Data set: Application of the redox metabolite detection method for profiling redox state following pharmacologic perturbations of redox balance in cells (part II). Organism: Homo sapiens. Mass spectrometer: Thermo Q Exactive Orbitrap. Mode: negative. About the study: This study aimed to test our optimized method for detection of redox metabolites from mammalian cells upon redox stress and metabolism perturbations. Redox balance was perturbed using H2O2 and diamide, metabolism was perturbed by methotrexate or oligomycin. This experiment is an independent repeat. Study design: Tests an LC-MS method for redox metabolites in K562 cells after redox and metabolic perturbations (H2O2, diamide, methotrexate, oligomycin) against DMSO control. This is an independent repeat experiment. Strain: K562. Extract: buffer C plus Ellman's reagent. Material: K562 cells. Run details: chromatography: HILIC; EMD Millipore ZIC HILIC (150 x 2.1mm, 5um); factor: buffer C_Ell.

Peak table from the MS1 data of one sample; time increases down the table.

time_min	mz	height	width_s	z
6.40	782.950	5.4e5	11	-
6.40	187.072	4.7e5	9	-
6.40	111.020	4.7e5	6	-
6.40	595.976	4.4e5	5	1
6.40	442.968	4.3e5	5	-
6.40	227.961	3.9e5	6	-
6.40	408.106	3.5e5	10	-
6.40	291.008	3.4e5	6	-
6.40	339.124	3.3e5	10	1
6.40	368.983	3.3e5	5	-
6.40	557.020	3.2e5	9	1
6.40	91.249	3.0e5	9	-
6.40	122.007	2.6e5	9	-
6.40	576.080	2.5e5	8	1
6.40	381.031	2.4e5	11	1
6.40	584.977	2.2e5	8	-
6.40	565.006	2.0e5	6	-
6.40	253.050	1.9e5	6	-
6.40	328.049	1.9e5	6	-
6.40	425.003	1.9e5	8	-
6.40	342.984	1.8e5	8	-
6.40	294.994	1.8e5	6	-
6.40	790.941	1.8e5	9	-
6.40	426.968	1.7e5	9	-
6.40	347.038	1.7e5	4	-
6.40	379.016	1.4e5	6	-
6.40	406.994	1.4e5	8	-
6.40	265.148	1.3e5	7	-
6.40	464.917	1.2e5	7	-
6.40	312.173	1.2e5	14	-
6.40	598.062	1.1e5	9	-
6.40	247.046	1.0e5	4	-
6.40	462.968	1.0e5	6	-
6.40	278.125	9.7e4	9	-
6.40	417.007	8.7e4	6	-
6.40	340.203	7.6e4	6	-
6.42	292.011	4.7e5	6	-
6.42	323.037	2.8e5	6	-
6.42	586.993	1.5e5	11	-
6.42	521.008	1.5e5	4	-
6.42	351.960	1.2e5	7	-
6.42	283.069	9.7e4	16	-
6.44	239.060	8.9e5	9	1
6.44	121.051	6.5e5	15	-
6.44	91.022	6.5e5	9	-
6.44	181.992	4.3e5	11	-
6.44	119.035	3.9e5	13	-
6.44	123.015	3.0e5	11	-
6.44	240.013	2.6e5	6	-
6.44	388.969	1.7e5	9	-
6.44	248.021	1.7e5	5	-
6.44	244.008	1.5e5	5	-
6.44	625.952	1.0e5	6	-
6.44	402.947	9.6e4	10	-
6.44	298.156	9.4e4	6	-
6.44	323.062	9.0e4	14	-
6.44	301.042	8.8e4	4	-
6.44	242.078	8.6e4	9	-
6.44	291.036	8.3e4	5	-
6.44	255.990	8.1e4	7	-
6.44	376.134	7.9e4	5	-
6.44	390.049	7.2e4	9	-
6.44	275.980	6.9e4	15	-
6.44	557.985	6.9e4	7	-
6.44	263.041	6.3e4	6	-
6.44	295.025	6.1e4	10	-
6.44	409.044	6.0e4	11	-
6.46	449.970	2.5e5	7	-
6.47	144.030	8.7e5	11	-
6.47	136.041	3.6e5	9	-
6.47	126.020	3.5e5	11	-
6.47	336.058	3.3e5	10	1
6.47	471.951	2.6e5	7	-
6.47	273.076	1.5e5	9	-
6.47	131.091	1.2e5	35	-
6.47	600.983	7.0e4	4	-
6.49	556.929	7.0e4	5	-
6.51	146.966	8.2e5	9	-
6.51	116.035	5.9e5	13	-
6.51	203.020	3.7e5	11	-
6.51	112.988	2.8e5	9	-
6.51	253.032	1.9e5	11	-
6.51	104.035	1.3e5	9	-
6.51	229.008	1.0e5	6	-
6.51	231.944	1.0e5	4	-
6.51	199.098	7.8e4	15	-
6.51	205.108	6.4e4	9	-
6.51	84.046	6.0e4	9	-
6.53	608.975	6.2e4	24	-
6.53	501.925	5.9e4	9	-
6.55	74.025	2.9e5	11	-
6.55	231.024	2.9e5	8	-
6.55	137.036	2.1e5	13	-
6.55	118.005	2.0e5	24	-
6.55	176.003	2.0e5	11	-
6.55	163.062	1.9e5	26	-
6.55	183.987	1.8e5	9	-
6.55	168.028	1.6e5	11	-
6.55	213.997	1.3e5	9	-
6.55	203.104	1.1e5	11	-
6.55	256.094	8.8e4	8	-
6.55	272.026	8.4e4	9	-
6.55	336.021	6.6e4	13	-
6.55	394.939	6.0e4	15	-
6.57	297.071	1.4e5	12	-
6.58	91.022	8.5e5	13	-
6.58	338.074	6.0e5	11	1
6.58	226.084	2.6e5	10	-
6.58	286.920	1.1e5	16	-
6.58	368.030	9.5e4	9	-
6.58	344.041	9.0e4	13	-
6.58	130.051	9.0e4	15	-
6.58	295.886	8.7e4	12	-
6.58	168.013	8.4e4	54	-
6.58	335.063	8.2e4	17	-
6.58	227.068	7.1e4	9	-
6.58	167.058	6.7e4	89	-
6.62	124.992	1.0e6	11	-
6.62	172.025	2.0e5	11	-
6.62	359.002	1.9e5	13	1
6.62	317.019	7.9e4	9	-
6.62	193.036	7.2e4	26	-
6.64	268.044	6.6e4	16	-
6.66	146.082	4.1e5	15	-
6.66	342.045	1.1e5	17	-
6.66	150.042	9.3e4	17	-
6.66	185.022	7.2e4	13	-
6.68	265.044	8.7e4	13	-
6.68	394.088	6.8e4	12	-
6.68	435.090	6.5e4	12	-
6.69	259.130	4.6e5	12	1
6.69	155.046	2.0e5	13	-
6.69	189.088	1.5e5	15	-
6.69	324.034	1.3e5	21	-
6.69	185.112	1.1e5	102	-
6.69	280.044	1.1e5	19	1
6.69	153.031	1.1e5	20	-
6.69	158.003	8.6e4	13	-
6.69	459.328	7.2e4	48	1
6.69	228.205	6.4e4	15	-
6.69	128.042	6.4e4	15	-
6.69	394.993	6.4e4	15	-
6.73	318.933	6.6e5	10	1
6.73	112.988	3.6e5	15	-
6.73	190.010	1.6e5	20	-
6.73	319.079	1.4e5	16	1
6.73	293.115	1.3e5	10	1
6.73	215.068	1.1e5	24	-
6.73	253.217	8.9e4	60	-
6.73	250.033	8.1e4	15	-
6.73	105.046	6.9e4	50	-
6.75	316.740	8.5e4	9	-
6.75	300.922	6.0e4	10	-
6.76	387.821	1.9e5	12	-
6.76	593.960	1.7e5	19	1
6.76	169.098	1.6e5	100	-
6.76	149.046	1.3e5	15	-
6.76	172.992	9.8e4	13	-
6.76	171.067	7.2e4	98	-
6.78	389.820	8.7e4	12	-
6.80	81.046	3.2e5	61	-
6.80	80.965	2.3e5	117	-
6.80	178.992	6.1e4	67	-
6.82	334.990	6.8e4	20	-
6.84	161.009	1.0e6	13	1
6.84	121.030	8.8e5	13	-
6.84	99.009	8.7e5	9	1
6.84	180.034	6.6e5	15	1
6.84	115.076	5.1e5	104	-
6.84	233.078	2.8e5	13	-
6.84	353.037	2.7e5	11	1
6.84	112.052	2.1e5	108	-
6.84	372.061	1.5e5	10	1
6.84	354.051	9.9e4	12	-
6.84	171.041	8.9e4	28	-
6.84	362.121	7.2e4	10	-
6.84	157.026	6.8e4	11	-
6.84	192.053	6.2e4	11	-
6.84	288.918	6.1e4	12	-
6.84	88.988	6.0e4	54	-
6.87	280.069	2.8e5	12	1
6.87	143.046	2.0e5	17	-
6.87	170.997	1.8e5	15	-
6.87	458.903	1.7e5	15	-
6.87	296.074	1.7e5	12	-
6.87	122.968	1.2e5	39	-
6.87	425.106	1.2e5	15	1
6.87	117.069	1.0e5	13	-
6.87	460.901	8.3e4	22	-
6.87	296.476	7.2e4	16	-
6.87	207.139	6.7e4	35	-
6.87	168.050	6.4e4	54	-
6.87	96.977	6.4e4	48	-
6.91	122.086	5.5e5	13	-
6.91	192.034	5.2e5	26	-
6.91	384.062	4.4e5	21	-
6.91	366.051	2.1e5	20	1
6.91	159.066	2.1e5	15	-
6.91	395.001	6.8e4	14	-
6.91	336.328	6.3e4	28	1
6.95	91.022	8.9e5	9	-
6.95	134.047	1.0e5	113	-
6.97	304.068	1.8e5	15	1
6.97	242.080	6.9e4	15	-
6.98	85.030	8.3e5	76	-
6.98	143.108	7.4e5	91	-
6.98	112.988	4.2e5	15	1
6.98	235.122	2.4e5	105	-
6.98	194.991	1.9e5	43	-
6.98	213.002	1.4e5	22	-
6.98	205.160	1.2e5	95	-
6.98	152.023	1.0e5	11	-
6.98	325.042	8.3e4	9	-
6.98	185.155	7.7e4	104	-
6.98	385.065	6.8e4	26	-
6.98	116.960	5.8e4	37	-
7.02	173.057	1.9e5	15	-
7.02	236.060	9.3e4	12	-
7.02	110.025	7.7e4	106	-
7.02	348.980	6.3e4	19	-
7.02	282.085	6.3e4	13	-
7.02	252.994	5.8e4	21	-
7.04	405.030	1.7e5	11	1
7.05	187.098	5.2e5	17	1
7.05	387.019	8.8e4	22	1
7.05	391.033	8.1e4	30	-
7.05	129.024	7.3e4	11	-
7.05	343.029	6.8e4	14	-
7.09	115.004	5.9e5	15	-
7.09	152.981	1.1e5	43	-
7.09	188.940	8.4e4	37	-
7.11	289.029	9.5e5	16	1
7.13	114.051	1.7e5	6	-
7.13	391.572	1.7e5	17	2
7.13	233.030	1.7e5	14	-
7.13	355.001	1.5e5	14	1
7.13	245.039	1.4e5	18	-
7.13	144.111	7.8e4	104	-
7.16	784.155	3.4e5	19	1
7.16	131.024	8.4e4	67	-
7.16	411.142	7.7e4	16	-
7.16	206.047	6.4e4	35	-
7.16	294.180	6.2e4	78	-
7.16	145.051	6.0e4	52	-
7.16	260.013	5.9e4	12	-
7.16	199.991	5.8e4	39	-
7.18	294.994	1.1e5	26	-
7.18	373.023	7.0e4	15	1
7.20	347.026	1.0e6	51	-
7.20	71.014	4.2e5	82	-
7.20	365.037	3.1e5	61	1
7.20	228.993	2.8e5	15	1
7.20	87.045	2.4e5	167	-
7.20	208.986	2.4e5	13	-
7.20	429.152	1.9e5	19	1
7.20	239.140	1.3e5	63	-
7.20	154.049	1.0e5	9	-
7.20	210.983	8.0e4	11	-
7.20	228.000	7.7e4	12	-
7.20	176.020	7.5e4	26	-
7.20	137.987	7.4e4	13	-
7.20	369.008	7.2e4	30	-
7.20	249.150	6.6e4	21	-
7.20	806.137	5.8e4	15	-
7.23	130.087	8.1e5	13	-
7.23	135.030	5.0e5	78	-
7.23	120.070	3.9e5	13	-
7.23	288.073	1.5e5	7	-
7.23	115.053	1.4e5	15	-
7.23	177.041	8.3e4	43	-
7.23	172.025	7.4e4	52	-
7.25	226.072	7.4e4	10	-
7.27	114.052	2.7e5	15	-
7.27	114.052	1.7e5	11	-
7.27	348.030	1.7e5	22	1
7.27	114.061	1.1e5	13	-
7.27	238.128	8.5e4	28	-
7.27	303.036	7.1e4	18	-
7.27	114.024	6.0e4	11	-
7.29	398.047	6.5e4	9	-
7.31	111.009	9.7e5	61	-
7.31	286.054	3.5e5	13	2
7.31	332.076	2.0e5	19	-
7.31	187.109	1.5e5	15	-
7.31	595.098	6.4e4	13	1
7.34	99.009	8.7e5	54	-
7.34	351.075	7.4e5	11	1
7.34	573.117	5.4e5	14	1
7.34	112.988	4.7e5	11	-
7.34	229.959	3.9e5	14	1
7.34	275.041	3.7e5	12	1
7.34	350.078	1.7e5	11	-
7.34	265.057	1.4e5	13	-
7.34	342.095	1.2e5	11	-
7.34	574.002	1.0e5	11	-
7.34	438.090	8.8e4	12	-
7.34	427.087	8.6e4	21	-
7.34	245.054	8.6e4	15	-
7.34	124.988	6.7e4	26	-
7.34	216.088	6.4e4	24	-
7.34	157.051	6.3e4	19	-
7.34	108.004	6.2e4	50	-
7.34	270.986	6.1e4	13	-
7.34	485.203	6.1e4	17	-
7.34	182.074	6.1e4	15	-
7.34	392.159	6.1e4	15	-
7.36	246.062	8.1e5	16	-
7.36	608.162	9.6e4	14	1
7.36	292.083	7.9e4	13	-
7.38	168.078	6.3e5	15	-
7.38	171.030	4.0e5	17	-
7.38	185.969	2.2e5	17	-
7.38	399.098	2.0e5	12	1
7.38	332.136	1.5e5	9	1
7.38	311.116	1.5e5	7	-
7.38	215.020	1.5e5	13	-
7.38	360.105	1.2e5	12	1
7.38	344.986	1.2e5	13	-
7.38	371.111	1.2e5	12	1
7.38	789.240	1.1e5	9	-
7.38	392.061	1.1e5	16	1
7.38	119.050	1.1e5	15	-
7.38	300.040	1.0e5	21	-
7.38	189.091	8.3e4	13	-
7.38	217.083	8.2e4	15	-
7.38	302.065	7.4e4	17	-
7.38	317.975	6.5e4	12	-
7.38	138.968	6.5e4	13	-
7.38	140.072	6.2e4	17	-
7.38	310.094	6.1e4	9	-
7.38	580.163	5.9e4	9	-
7.38	371.135	5.9e4	11	-
7.40	372.094	8.0e5	13	1
7.40	391.155	3.7e5	14	-
7.40	586.180	3.6e5	11	1
7.40	361.141	1.1e5	9	-
7.40	421.117	8.8e4	11	1
7.40	350.089	7.7e4	12	-
7.40	369.085	6.1e4	11	-
7.41	190.094	1.0e6	15	-
7.41	204.088	4.8e5	13	-
7.41	186.087	3.4e5	15	-
7.41	163.040	2.8e5	15	-
7.41	370.946	2.5e5	13	1
7.41	168.082	1.5e5	104	-
7.41	189.077	1.2e5	15	-
7.41	300.026	1.1e5	14	-
7.41	594.212	1.1e5	13	1
7.41	181.064	1.0e5	13	-
7.41	236.024	1.0e5	12	-
7.41	247.066	1.0e5	14	-
7.41	320.076	9.9e4	15	-
7.41	174.041	9.6e4	15	-
7.41	421.080	8.2e4	13	-
7.41	389.143	7.8e4	9	-
7.41	176.028	7.6e4	87	-
7.41	364.111	7.4e4	5	-
7.41	118.015	7.0e4	52	-
7.41	265.044	7.0e4	10	-
7.41	597.133	5.9e4	15	1
7.43	405.105	5.7e5	16	1
7.43	393.151	1.5e5	12	1
7.43	293.052	7.5e4	16	-
7.43	309.101	7.3e4	9	-
7.45	91.022	8.5e5	13	-
7.45	265.074	5.8e5	10	1
7.45	376.066	3.0e5	22	-
7.45	394.077	2.4e5	16	1
7.45	264.077	1.6e5	8	-
7.45	177.092	1.1e5	106	-
7.45	135.045	1.1e5	63	-
7.45	196.062	7.7e4	13	-
7.45	152.035	7.0e4	100	-
7.45	595.118	6.9e4	15	1
7.45	602.153	6.2e4	12	-
7.45	179.035	6.2e4	11	-
7.45	356.037	6.2e4	20	-
7.45	154.062	6.1e4	19	-
7.45	350.031	5.9e4	9	-
7.49	297.047	6.0e5	14	1
7.49	219.032	5.0e5	9	1
7.49	242.041	2.3e5	23	1
7.49	279.036	2.0e5	11	1
7.49	218.036	1.7e5	9	-
7.49	158.003	1.5e5	15	-
7.49	305.033	1.5e5	9	-
7.49	374.997	1.2e5	14	-
7.49	355.053	1.0e5	31	1
7.49	253.002	9.4e4	6	-
7.49	218.023	8.3e4	22	-
7.52	212.024	2.5e5	15	-
7.52	341.073	2.3e5	12	1
7.52	393.093	1.3e5	11	1
7.52	338.027	7.3e4	14	-
7.54	414.072	9.8e4	20	1
7.56	91.022	9.2e5	11	-
7.56	308.013	8.8e4	10	-
7.60	323.063	1.5e5	24	-
7.60	222.044	1.3e5	17	-
7.60	122.968	1.2e5	15	-
